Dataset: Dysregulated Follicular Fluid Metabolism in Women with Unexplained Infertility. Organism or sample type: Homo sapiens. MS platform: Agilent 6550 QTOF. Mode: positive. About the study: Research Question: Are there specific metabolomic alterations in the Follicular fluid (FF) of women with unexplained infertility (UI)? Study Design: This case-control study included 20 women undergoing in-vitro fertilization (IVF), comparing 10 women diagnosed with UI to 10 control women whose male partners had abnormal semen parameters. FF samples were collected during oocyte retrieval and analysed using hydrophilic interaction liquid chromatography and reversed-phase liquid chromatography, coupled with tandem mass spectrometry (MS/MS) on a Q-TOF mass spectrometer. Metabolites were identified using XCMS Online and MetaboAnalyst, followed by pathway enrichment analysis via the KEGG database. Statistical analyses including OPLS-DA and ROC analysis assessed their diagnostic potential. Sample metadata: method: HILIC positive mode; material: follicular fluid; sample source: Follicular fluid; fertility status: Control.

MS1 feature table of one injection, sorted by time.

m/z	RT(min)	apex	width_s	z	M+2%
434.1330	13.91	1.1e3	46	-	-
187.0707	13.97	4.6e3	31	-	-
205.0728	13.97	3.5e3	50	-	-
395.1624	13.97	2.2e3	31	-	-
339.1568	13.97	1.7e3	221	-	-
186.0719	13.97	1.3e3	52	-	-
436.2229	13.97	1.2e3	117	-	-
315.1293	13.97	9.7e2	27	-	-
519.2926	13.97	8.8e2	22	-	-
174.0744	14.07	5.3e3	58	-	-
121.0294	14.07	3.7e3	41	-	-
333.0828	14.07	3.2e3	37	-	-
558.1975	14.07	2.6e3	19	-	-
690.2390	14.07	2.3e3	18	-	-
127.0493	14.07	1.8e3	45	-	-
267.1321	14.07	1.2e3	37	-	-
370.1858	14.07	1.2e3	193	-	-
130.0849	14.13	6.6e3	31	-	-
290.1308	14.13	6.2e3	22	-	-
238.0898	14.13	3.7e3	48	-	-
199.0704	14.13	2.3e3	33	-	-
113.0333	14.13	1.7e3	40	-	-
381.2113	14.13	1.5e3	39	-	-
460.8286	14.13	1.4e3	22	-	-
314.9283	14.13	1.3e3	135	-	-
183.1099	14.13	1.2e3	195	-	-
490.7883	14.13	1.1e3	40	-	-
200.0712	14.13	1.0e3	46	-	-
409.1790	14.22	3.3e3	41	-	-
578.7948	14.22	1.1e3	138	-	-
233.1109	14.28	6.9e3	23	-	-
368.1527	14.28	2.2e3	18	-	-
291.0671	14.28	1.7e3	53	-	-
194.0813	14.28	1.6e3	234	-	-
198.0761	14.28	1.6e3	172	-	-
210.0760	14.28	1.3e3	35	-	-
502.3686	14.28	1.0e3	75	-	-
246.0941	14.37	5.9e3	26	-	-
228.0869	14.37	1.7e3	71	-	-
149.0679	14.37	1.6e3	76	-	-
